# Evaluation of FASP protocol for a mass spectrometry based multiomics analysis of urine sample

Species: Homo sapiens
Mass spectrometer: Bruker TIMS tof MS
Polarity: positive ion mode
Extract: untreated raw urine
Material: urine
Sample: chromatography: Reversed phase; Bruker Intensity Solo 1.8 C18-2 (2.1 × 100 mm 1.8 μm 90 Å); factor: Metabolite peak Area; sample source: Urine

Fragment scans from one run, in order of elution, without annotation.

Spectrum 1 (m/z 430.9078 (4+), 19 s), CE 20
41.428 [3.28]
44.092 [3.28]
60.323 [3.28]
134.072 [18.62]
158.963 [29.57]
226.948 [100.00]
227.949 [14.23]
229.955 [6.93]
283.259 [13.87]
433.285 [17.52]

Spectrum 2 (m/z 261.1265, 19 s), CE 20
44.057 [18.85]
76.905 [4.71]
139.974 [19.37]
201.913 [4.71]
232.815 [4.71]
261.129 [100.00]

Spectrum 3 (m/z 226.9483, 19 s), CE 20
41.461 [9.58]
45.034 [54.25]
49.337 [9.58]
51.963 [9.58]
62.941 [9.58]
90.974 [100.00]
91.282 [9.58]
93.068 [68.07]
96.397 [9.58]
106.815 [9.58]

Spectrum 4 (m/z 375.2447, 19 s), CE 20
42.997 [2.46]
88.041 [2.46]
93.956 [2.46]
125.086 [2.46]
133.959 [6.29]
140.104 [2.46]
193.096 [12.84]
235.873 [11.20]
251.078 [9.84]
375.245 [100.00]

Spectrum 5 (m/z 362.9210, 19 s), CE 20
90.976 [32.23]
101.871 [7.44]
158.962 [100.00]
160.138 [7.44]
171.149 [7.44]
227.109 [7.44]
326.403 [7.44]
350.050 [7.44]

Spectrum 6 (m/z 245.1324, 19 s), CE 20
43.054 [26.88]
50.237 [7.56]
51.558 [7.56]
55.305 [7.56]
92.031 [7.56]
116.506 [7.56]
122.317 [42.85]
127.021 [34.45]
133.772 [7.56]
245.131 [100.00]

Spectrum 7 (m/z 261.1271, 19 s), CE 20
73.073 [9.89]
110.152 [9.89]
130.132 [9.89]
261.129 [100.00]

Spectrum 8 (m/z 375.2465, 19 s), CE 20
127.037 [9.16]
272.020 [2.06]
310.806 [2.06]
312.290 [10.07]
356.151 [2.06]
356.911 [2.06]
361.869 [2.06]
375.245 [100.00]

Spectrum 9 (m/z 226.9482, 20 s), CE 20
45.032 [100.00]
51.261 [13.23]
59.496 [13.23]
63.461 [13.23]
69.068 [54.39]
84.387 [13.23]
87.478 [13.23]
103.753 [13.23]
115.602 [13.23]
165.363 [13.23]

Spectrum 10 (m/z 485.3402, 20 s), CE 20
85.099 [67.33]
121.062 [89.79]
165.090 [100.00]
187.098 [18.37]
211.033 [44.90]
215.204 [18.37]
220.157 [18.37]
253.846 [79.59]
291.226 [61.23]
359.201 [61.23]

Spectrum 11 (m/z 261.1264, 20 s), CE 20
116.839 [6.62]
121.952 [13.96]
215.942 [6.62]
261.126 [100.00]

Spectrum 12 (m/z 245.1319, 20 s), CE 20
42.042 [91.67]
58.069 [27.78]
63.049 [25.00]
99.132 [27.78]
128.050 [25.00]
135.117 [100.00]

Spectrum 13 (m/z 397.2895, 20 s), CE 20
45.032 [27.05]
61.041 [100.00]
121.062 [21.31]
168.070 [7.38]
170.906 [7.38]
193.778 [7.38]
222.125 [7.38]
271.154 [23.77]
324.897 [22.95]
333.244 [31.96]

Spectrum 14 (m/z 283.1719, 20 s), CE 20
45.034 [100.00]
46.040 [24.24]
49.235 [6.82]
51.930 [6.82]
55.464 [6.82]
56.336 [6.82]
59.047 [37.89]
69.069 [87.11]
101.935 [12.12]
142.130 [33.33]

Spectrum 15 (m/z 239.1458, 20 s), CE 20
45.035 [100.00]
45.044 [34.18]
55.915 [7.69]
56.942 [23.07]
82.986 [7.69]
94.873 [7.69]
117.932 [33.33]
139.972 [19.65]
168.804 [7.69]
168.859 [31.62]

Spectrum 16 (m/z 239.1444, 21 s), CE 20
45.033 [42.19]
70.082 [84.38]
109.143 [14.06]
118.981 [100.00]
153.083 [14.06]
170.097 [14.06]
211.238 [14.06]
233.276 [14.06]

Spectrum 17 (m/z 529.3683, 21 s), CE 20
41.038 [100.00]
45.042 [85.69]
207.757 [18.37]
229.965 [18.37]
238.218 [18.37]
254.879 [18.37]
254.986 [57.13]
294.101 [18.37]
403.223 [65.28]
485.340 [57.13]

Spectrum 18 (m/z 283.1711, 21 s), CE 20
41.037 [88.77]
43.058 [52.83]
45.032 [100.00]
55.017 [59.57]
55.053 [57.32]
57.069 [82.03]
59.049 [58.45]
69.069 [53.96]
82.075 [62.94]
181.004 [57.32]

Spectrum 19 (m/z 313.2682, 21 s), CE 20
45.033 [100.00]
54.972 [14.28]
82.895 [14.28]
91.872 [14.28]
96.920 [14.28]
160.102 [61.91]
169.005 [14.28]
252.980 [14.28]
266.798 [14.28]
270.839 [14.28]

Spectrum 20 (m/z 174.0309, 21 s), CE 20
44.049 [100.00]
44.695 [20.46]
48.086 [20.46]
52.698 [20.46]
54.599 [20.46]
70.957 [72.71]
81.345 [20.46]
86.420 [20.46]
94.531 [20.46]
108.888 [20.46]

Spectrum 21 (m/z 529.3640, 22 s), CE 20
45.033 [92.97]
70.010 [15.78]
193.118 [47.36]
207.137 [64.89]
209.118 [43.85]
291.227 [100.00]
374.755 [28.08]
397.298 [47.36]
411.811 [31.57]
484.160 [17.54]

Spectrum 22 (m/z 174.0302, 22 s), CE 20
55.934 [18.75]
63.015 [35.94]
72.937 [100.00]
110.048 [14.06]
121.073 [14.06]
156.958 [29.69]

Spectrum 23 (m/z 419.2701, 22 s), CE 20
61.037 [31.93]
87.114 [5.42]
92.875 [5.42]
129.044 [5.42]
172.081 [5.42]
228.965 [28.91]
263.902 [13.85]
281.078 [21.08]
315.707 [6.02]
419.268 [100.00]

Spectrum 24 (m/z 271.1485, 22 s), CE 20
56.962 [100.00]
58.894 [21.95]
58.987 [21.95]
64.055 [21.95]
71.952 [63.43]
111.957 [21.95]
145.140 [21.95]
170.943 [87.79]
184.943 [56.10]
185.905 [65.87]

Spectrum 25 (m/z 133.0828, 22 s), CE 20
44.990 [100.00]
59.928 [62.74]
87.117 [17.65]
96.890 [17.65]
100.036 [17.65]
133.080 [17.65]

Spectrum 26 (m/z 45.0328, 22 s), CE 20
42.420 [100.00]

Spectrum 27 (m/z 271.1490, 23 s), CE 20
43.963 [12.85]
45.043 [48.56]
47.914 [12.85]
69.069 [58.59]
88.978 [47.14]
106.112 [12.85]
124.893 [12.85]
138.990 [25.71]
162.906 [100.00]
210.916 [50.00]

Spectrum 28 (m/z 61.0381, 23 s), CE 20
40.776 [100.00]
54.932 [100.00]
56.103 [100.00]

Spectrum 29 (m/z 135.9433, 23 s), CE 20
46.899 [100.00]
51.737 [100.00]
65.104 [100.00]
72.215 [100.00]
76.193 [100.00]
77.967 [100.00]
98.545 [100.00]
107.880 [100.00]
120.606 [100.00]
121.490 [100.00]

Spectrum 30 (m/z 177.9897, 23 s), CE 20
44.673 [100.00]
69.475 [100.00]
75.987 [100.00]
81.354 [100.00]
94.383 [100.00]
126.373 [100.00]
133.746 [100.00]
141.097 [100.00]
144.448 [100.00]
150.263 [100.00]

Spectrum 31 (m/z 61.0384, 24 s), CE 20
44.012 [100.00]
44.313 [16.98]
55.006 [16.98]

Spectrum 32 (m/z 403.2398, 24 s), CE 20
89.049 [20.94]
133.064 [20.94]
189.985 [86.04]
273.806 [20.94]
285.114 [20.94]
289.098 [20.94]
334.785 [100.00]
335.944 [20.94]
341.661 [20.94]
376.851 [20.94]

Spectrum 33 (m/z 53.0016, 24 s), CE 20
53.002 [100.00]

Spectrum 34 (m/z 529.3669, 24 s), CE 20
45.033 [100.00]
98.904 [9.19]
140.069 [9.19]
165.087 [57.13]
197.083 [9.19]
198.923 [9.19]
235.104 [9.19]
249.766 [9.19]
304.104 [9.19]
403.228 [38.77]

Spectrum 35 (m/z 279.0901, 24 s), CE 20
45.032 [71.78]
72.937 [39.31]
123.078 [44.43]
130.978 [46.14]
136.944 [45.29]
136.951 [64.11]
145.962 [35.89]
149.021 [42.72]
153.957 [45.29]
201.047 [100.00]

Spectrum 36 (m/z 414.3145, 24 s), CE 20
45.032 [100.00]
94.971 [26.47]
132.141 [26.47]
164.951 [26.47]
169.115 [29.41]
227.123 [76.47]
239.284 [26.47]
336.198 [26.47]
341.405 [26.47]
345.951 [26.47]

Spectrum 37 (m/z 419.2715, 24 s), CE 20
60.944 [8.18]
97.094 [8.18]
153.157 [8.18]
170.902 [8.18]
250.064 [8.18]
283.836 [21.81]
315.853 [26.37]
316.972 [28.17]
333.164 [30.00]
419.271 [100.00]

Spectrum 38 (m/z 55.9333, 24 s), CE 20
55.934 [100.00]

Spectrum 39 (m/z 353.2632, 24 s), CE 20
45.033 [100.00]
46.037 [32.30]
51.963 [5.59]
61.039 [27.32]
121.894 [5.59]
140.918 [5.59]
192.171 [5.59]
209.778 [5.59]
243.295 [5.59]
274.932 [11.18]

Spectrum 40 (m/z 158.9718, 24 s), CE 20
55.935 [100.00]
62.005 [20.46]
63.009 [20.46]
93.017 [20.46]

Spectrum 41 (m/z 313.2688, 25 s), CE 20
41.036 [50.00]
45.042 [19.60]
57.070 [100.00]
79.033 [8.83]
84.958 [55.86]
118.089 [8.83]
130.893 [8.83]
165.003 [50.98]
182.942 [8.83]
207.893 [8.83]

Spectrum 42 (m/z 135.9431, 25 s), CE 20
42.409 [100.00]
82.746 [100.00]
97.273 [100.00]
98.995 [100.00]
111.997 [100.00]
114.439 [100.00]
115.426 [100.00]
116.740 [100.00]
120.244 [100.00]

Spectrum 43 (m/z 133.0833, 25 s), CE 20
51.782 [100.00]
59.075 [100.00]
75.238 [100.00]
130.304 [100.00]

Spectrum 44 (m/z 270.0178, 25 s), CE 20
43.054 [100.00]
55.932 [58.64]
132.906 [33.64]
138.962 [35.57]
149.934 [28.86]
168.079 [35.57]
197.158 [8.65]
200.914 [8.65]
208.161 [8.65]

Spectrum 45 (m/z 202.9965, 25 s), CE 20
53.120 [47.36]
56.942 [100.00]
58.581 [47.36]
60.291 [47.36]
72.440 [47.36]
90.766 [47.36]
131.225 [47.36]
153.969 [47.36]
154.729 [47.36]
155.827 [47.36]

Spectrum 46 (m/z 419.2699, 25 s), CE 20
53.930 [13.43]
201.219 [13.43]
228.138 [13.43]
264.048 [13.43]
289.799 [13.43]
297.927 [13.43]
336.867 [13.43]
419.268 [100.00]

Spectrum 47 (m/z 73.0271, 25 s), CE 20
40.687 [6.67]
44.226 [6.67]
46.155 [6.67]
46.796 [13.33]
55.933 [100.00]

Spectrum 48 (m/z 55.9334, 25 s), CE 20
47.599 [36.01]
50.273 [36.01]
52.985 [36.01]
53.254 [36.01]
55.934 [100.00]

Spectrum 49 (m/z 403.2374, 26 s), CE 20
91.935 [22.50]
135.014 [22.50]
143.904 [22.50]
173.959 [79.97]
217.942 [22.50]
237.222 [62.51]
237.966 [22.50]
302.882 [22.50]
312.296 [100.00]
326.227 [22.50]

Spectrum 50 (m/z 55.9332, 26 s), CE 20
44.695 [20.46]
53.821 [20.46]
54.078 [20.46]
55.934 [100.00]

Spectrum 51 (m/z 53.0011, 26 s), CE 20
43.106 [100.00]

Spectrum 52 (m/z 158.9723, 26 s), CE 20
55.933 [58.35]
56.944 [100.00]
79.043 [18.75]
105.055 [18.75]
115.061 [18.75]
149.044 [18.75]

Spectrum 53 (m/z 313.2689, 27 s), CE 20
92.064 [20.94]
127.010 [20.94]
165.137 [20.94]
173.194 [20.94]
208.855 [20.94]
213.922 [100.00]
215.056 [74.41]
270.017 [20.94]
296.291 [100.00]

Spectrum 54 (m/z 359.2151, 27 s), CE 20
43.054 [100.00]
56.018 [13.84]
88.044 [13.84]
116.835 [13.84]
146.103 [13.84]
179.125 [13.84]
205.917 [13.84]
264.306 [13.84]
293.966 [21.53]
359.212 [69.24]

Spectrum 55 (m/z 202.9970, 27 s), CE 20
56.945 [39.99]
66.085 [22.50]
99.985 [22.50]
116.060 [100.00]
166.136 [22.50]
184.852 [22.50]

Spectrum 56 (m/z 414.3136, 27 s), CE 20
43.054 [100.00]
45.031 [27.27]
59.070 [10.23]
79.945 [10.23]
111.038 [10.23]
119.150 [10.23]
131.000 [10.23]
140.858 [10.23]
227.124 [37.50]
310.152 [26.15]

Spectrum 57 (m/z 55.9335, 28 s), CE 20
54.448 [31.03]
55.934 [100.00]

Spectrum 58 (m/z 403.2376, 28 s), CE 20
53.976 [75.00]
127.934 [75.00]
189.098 [75.00]
198.860 [100.00]
344.666 [75.00]
374.803 [75.00]
378.806 [75.00]

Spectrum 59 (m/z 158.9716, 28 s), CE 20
43.998 [12.16]
54.936 [28.37]
56.944 [40.55]
56.966 [100.00]
70.958 [62.16]
133.845 [12.16]

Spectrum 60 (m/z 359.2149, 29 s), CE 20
49.982 [36.01]
81.890 [36.01]
105.129 [36.01]
216.872 [36.01]
244.749 [36.01]
246.893 [36.01]
249.110 [36.01]
249.930 [36.01]
296.210 [36.01]
359.216 [100.00]

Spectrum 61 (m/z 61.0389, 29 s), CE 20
60.355 [100.00]

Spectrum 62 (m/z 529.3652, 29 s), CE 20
70.051 [20.00]
72.089 [66.65]
99.082 [20.00]
121.062 [100.00]
191.103 [88.87]
235.127 [71.09]
403.958 [77.78]
414.860 [73.34]
445.262 [39.99]
445.792 [44.43]

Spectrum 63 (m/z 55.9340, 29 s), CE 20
45.065 [25.00]
52.800 [25.00]
55.937 [100.00]

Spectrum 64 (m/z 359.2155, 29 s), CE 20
41.979 [10.47]
43.054 [100.00]
81.087 [10.47]
106.991 [10.47]
153.844 [10.47]
232.992 [10.47]
250.029 [10.47]
270.120 [10.47]
274.326 [10.47]
284.313 [10.47]

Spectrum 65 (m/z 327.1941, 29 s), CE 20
43.028 [27.42]
45.032 [100.00]
59.030 [35.47]
93.956 [7.26]
197.211 [7.26]
244.287 [7.26]
261.267 [7.26]
266.983 [7.26]

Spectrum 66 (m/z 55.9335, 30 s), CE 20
55.932 [100.00]

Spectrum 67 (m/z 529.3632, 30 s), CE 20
41.981 [8.91]
46.036 [39.60]
46.933 [8.91]
97.939 [8.91]
115.926 [8.91]
130.121 [8.91]
133.085 [43.55]
135.118 [33.67]
247.205 [100.00]
529.360 [17.82]

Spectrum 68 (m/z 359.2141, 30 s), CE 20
45.033 [89.45]
58.993 [15.78]
78.101 [15.78]
94.971 [15.78]
99.935 [15.78]
113.854 [15.78]
121.014 [15.78]
129.126 [15.78]
182.046 [15.78]
359.213 [100.00]

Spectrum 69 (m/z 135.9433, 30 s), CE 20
46.896 [31.03]
59.428 [31.03]
60.754 [31.03]
61.225 [31.03]
68.036 [100.00]
82.556 [31.03]
92.004 [31.03]
92.306 [31.03]
109.401 [31.03]
125.709 [31.03]

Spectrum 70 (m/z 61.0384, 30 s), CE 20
42.997 [24.33]
43.983 [100.00]
55.969 [24.33]

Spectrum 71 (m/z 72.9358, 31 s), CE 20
41.420 [23.07]
44.027 [23.07]
45.584 [25.63]
48.538 [23.07]
49.357 [23.07]
55.935 [82.03]
55.945 [100.00]
60.619 [23.07]

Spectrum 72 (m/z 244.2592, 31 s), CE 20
105.039 [18.75]
152.848 [18.75]
157.985 [100.00]
161.933 [18.75]
178.167 [18.75]
221.788 [18.75]
226.077 [18.75]

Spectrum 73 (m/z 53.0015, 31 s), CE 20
41.804 [14.06]
44.007 [14.06]
53.002 [100.00]

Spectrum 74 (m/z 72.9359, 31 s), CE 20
49.370 [100.00]
57.201 [100.00]
59.885 [100.00]

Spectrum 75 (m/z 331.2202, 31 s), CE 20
72.938 [57.67]
88.967 [37.84]
130.976 [63.96]
135.898 [54.05]
170.865 [34.23]
181.961 [43.24]
209.928 [53.17]
212.930 [41.43]
221.991 [54.93]
331.223 [100.00]

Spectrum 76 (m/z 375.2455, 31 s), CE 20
70.915 [3.53]
118.869 [3.53]
150.868 [3.53]
165.036 [3.53]
168.841 [3.53]
173.211 [3.53]
243.977 [3.53]
247.993 [3.53]
249.103 [17.26]
375.246 [100.00]

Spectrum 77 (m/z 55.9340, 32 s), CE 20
55.933 [100.00]

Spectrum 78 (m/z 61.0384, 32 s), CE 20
44.059 [100.00]
51.726 [100.00]

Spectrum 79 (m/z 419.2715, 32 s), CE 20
48.990 [20.94]
52.025 [20.94]
175.031 [60.45]
237.892 [100.00]
240.845 [20.94]
260.863 [20.94]
327.153 [20.94]
328.223 [20.94]
353.233 [20.94]
419.271 [37.21]

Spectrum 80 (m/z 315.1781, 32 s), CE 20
43.024 [16.08]
56.952 [89.31]
98.983 [48.22]
135.001 [46.44]
137.049 [16.08]
174.982 [100.00]
175.051 [83.94]
176.918 [48.22]
194.882 [16.08]
286.307 [83.94]

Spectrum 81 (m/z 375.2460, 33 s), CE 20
179.826 [6.71]
279.121 [6.71]
285.709 [6.71]
331.048 [6.71]
375.248 [100.00]

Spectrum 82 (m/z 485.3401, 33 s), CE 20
45.033 [100.00]
132.968 [20.89]
165.086 [30.37]
211.130 [21.52]
213.924 [5.70]
253.140 [18.36]
284.795 [24.05]
305.129 [5.70]
305.333 [5.70]
441.869 [29.13]

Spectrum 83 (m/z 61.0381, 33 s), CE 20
43.286 [100.00]
44.320 [100.00]
45.848 [100.00]

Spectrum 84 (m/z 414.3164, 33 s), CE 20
43.950 [17.31]
193.120 [40.38]
227.123 [94.24]
234.179 [17.31]
290.109 [17.31]
299.799 [48.07]
326.272 [59.62]
341.899 [17.31]
345.080 [17.31]
392.112 [100.00]

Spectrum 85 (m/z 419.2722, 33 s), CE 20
124.967 [17.65]
125.076 [17.65]
157.042 [17.65]
231.067 [17.65]
231.130 [17.65]
263.155 [17.65]
297.079 [52.93]
298.057 [29.42]
313.032 [17.65]
419.268 [100.00]

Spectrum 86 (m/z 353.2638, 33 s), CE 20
49.917 [20.00]
53.038 [100.00]
62.969 [20.00]
90.898 [20.00]
123.007 [20.00]
187.808 [20.00]
205.068 [77.78]
209.196 [20.00]
231.130 [20.00]
320.096 [20.00]

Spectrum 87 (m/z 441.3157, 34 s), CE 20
45.033 [100.00]
62.919 [3.95]
65.061 [3.95]
107.046 [18.86]
125.101 [5.70]
136.047 [11.40]
279.193 [9.65]
291.228 [17.98]
292.236 [13.16]
315.188 [14.48]

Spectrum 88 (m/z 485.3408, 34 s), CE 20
41.038 [100.00]
45.038 [73.83]
48.962 [13.84]
57.053 [30.76]
147.086 [39.99]
149.078 [13.84]
165.090 [43.07]
171.939 [13.84]
290.945 [24.61]
359.204 [53.86]

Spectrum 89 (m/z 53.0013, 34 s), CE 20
46.608 [100.00]
48.602 [100.00]

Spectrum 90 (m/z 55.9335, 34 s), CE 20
46.365 [6.67]
46.804 [6.67]
49.124 [6.67]
55.933 [100.00]

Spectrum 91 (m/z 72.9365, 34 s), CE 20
44.729 [42.85]
55.933 [100.00]
70.723 [42.85]

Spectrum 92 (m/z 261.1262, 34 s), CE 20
53.084 [15.78]
59.047 [64.89]
59.078 [15.78]
62.943 [15.78]
84.935 [56.15]
85.087 [17.54]
109.128 [15.78]
116.997 [100.00]
142.999 [73.68]
261.124 [98.24]

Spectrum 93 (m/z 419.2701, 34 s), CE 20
82.027 [21.42]
88.100 [21.42]
100.036 [21.42]
118.027 [21.42]
163.074 [69.04]
173.066 [21.42]
177.821 [21.42]
228.917 [21.42]
297.775 [100.00]
360.343 [59.52]

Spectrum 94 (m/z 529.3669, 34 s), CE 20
89.058 [70.17]
92.031 [15.78]
112.120 [80.71]
132.901 [15.78]
141.860 [100.00]
145.957 [63.13]
187.042 [15.78]
225.959 [15.78]
229.755 [15.78]
262.294 [15.78]

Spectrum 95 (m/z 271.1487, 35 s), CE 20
51.005 [15.26]
57.069 [100.00]
165.901 [55.91]
167.929 [81.35]
179.917 [54.25]
192.003 [93.21]
210.070 [67.77]

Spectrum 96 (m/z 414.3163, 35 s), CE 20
45.036 [43.02]
46.036 [26.73]
71.083 [37.21]
91.936 [10.47]
115.996 [73.24]
175.844 [10.47]
271.148 [100.00]
296.918 [24.41]
368.115 [10.47]
379.394 [10.47]

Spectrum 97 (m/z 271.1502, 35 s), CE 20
128.058 [38.65]
134.900 [75.00]
162.185 [20.46]
162.195 [20.46]
192.939 [100.00]
211.878 [20.46]
241.952 [63.62]
255.255 [61.38]

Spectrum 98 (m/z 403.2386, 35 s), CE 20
131.066 [31.03]
158.828 [31.03]
202.260 [31.03]
278.696 [31.03]
364.169 [31.03]
382.677 [31.03]
400.824 [31.03]
403.241 [100.00]

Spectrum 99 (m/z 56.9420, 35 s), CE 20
41.121 [100.00]

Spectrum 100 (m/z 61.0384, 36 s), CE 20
44.065 [100.00]
46.255 [100.00]

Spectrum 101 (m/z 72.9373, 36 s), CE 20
47.521 [50.00]
55.934 [100.00]
68.878 [50.00]

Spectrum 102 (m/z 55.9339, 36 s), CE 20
41.558 [20.94]
48.576 [20.94]
55.932 [100.00]

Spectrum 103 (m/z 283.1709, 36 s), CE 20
43.308 [13.43]
44.013 [100.00]
45.033 [59.72]
52.754 [13.43]
55.053 [47.75]
85.441 [13.43]
107.632 [13.43]
123.115 [77.59]
149.130 [53.71]
242.962 [70.17]

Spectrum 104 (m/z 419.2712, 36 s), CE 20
54.904 [20.46]
105.112 [20.46]
137.967 [20.46]
139.033 [20.46]
165.994 [20.46]
192.852 [20.46]
228.192 [70.46]
273.099 [20.46]
362.037 [20.46]
419.273 [100.00]

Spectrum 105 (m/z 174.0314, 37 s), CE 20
40.249 [81.79]
41.350 [81.79]
43.545 [81.79]
64.252 [81.79]
74.770 [81.79]
116.207 [81.79]
123.785 [81.79]
135.420 [81.79]
139.073 [81.79]
139.355 [100.00]

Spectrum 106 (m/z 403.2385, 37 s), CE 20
61.038 [100.00]
104.936 [14.51]
143.015 [14.51]
143.978 [95.17]
200.082 [14.51]
203.780 [14.51]
219.877 [14.51]
240.786 [14.51]
272.186 [14.51]
283.249 [14.51]

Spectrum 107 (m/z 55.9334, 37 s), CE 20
40.882 [23.07]
41.680 [23.07]
45.315 [23.07]
55.933 [100.00]

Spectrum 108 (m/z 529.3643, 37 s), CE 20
49.018 [20.00]
161.118 [20.00]
180.210 [20.00]
191.038 [75.54]
226.806 [20.00]
246.261 [20.00]
263.788 [20.00]
274.797 [84.42]
376.879 [100.00]
447.783 [55.57]

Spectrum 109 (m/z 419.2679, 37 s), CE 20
167.968 [21.95]
187.937 [21.95]
200.242 [21.95]
238.118 [21.95]
295.928 [21.95]
370.798 [21.95]
373.846 [100.00]
408.920 [21.95]
419.273 [73.19]

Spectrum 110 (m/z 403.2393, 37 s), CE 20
114.025 [19.14]
193.782 [19.14]
212.102 [19.14]
298.777 [100.00]
313.897 [100.00]
336.290 [19.14]
340.941 [19.14]

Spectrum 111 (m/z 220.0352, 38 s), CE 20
72.936 [71.83]
122.948 [12.67]
159.999 [100.00]
161.118 [12.67]
161.969 [12.67]
181.946 [12.67]

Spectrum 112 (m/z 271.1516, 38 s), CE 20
55.934 [69.82]
120.950 [100.00]
121.064 [69.82]
125.842 [16.98]
147.093 [16.98]
150.965 [64.16]
179.220 [16.98]
202.857 [16.98]
252.967 [75.49]

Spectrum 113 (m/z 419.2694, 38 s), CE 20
109.098 [19.57]
112.991 [86.96]
121.890 [19.57]
179.182 [19.57]
215.900 [19.57]
217.849 [19.57]
221.874 [71.73]
335.184 [76.07]
360.220 [95.65]
419.269 [100.00]

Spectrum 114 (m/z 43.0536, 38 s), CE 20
40.495 [100.00]
41.138 [100.00]

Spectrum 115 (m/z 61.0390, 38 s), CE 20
58.303 [100.00]

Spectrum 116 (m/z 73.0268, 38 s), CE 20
41.985 [15.26]
55.933 [100.00]
59.230 [15.26]

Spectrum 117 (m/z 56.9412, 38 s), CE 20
47.625 [100.00]

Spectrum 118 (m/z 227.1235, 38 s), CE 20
45.031 [100.00]
49.957 [19.57]
67.891 [19.57]
70.968 [19.57]
105.853 [19.57]
171.017 [19.57]
225.261 [19.57]
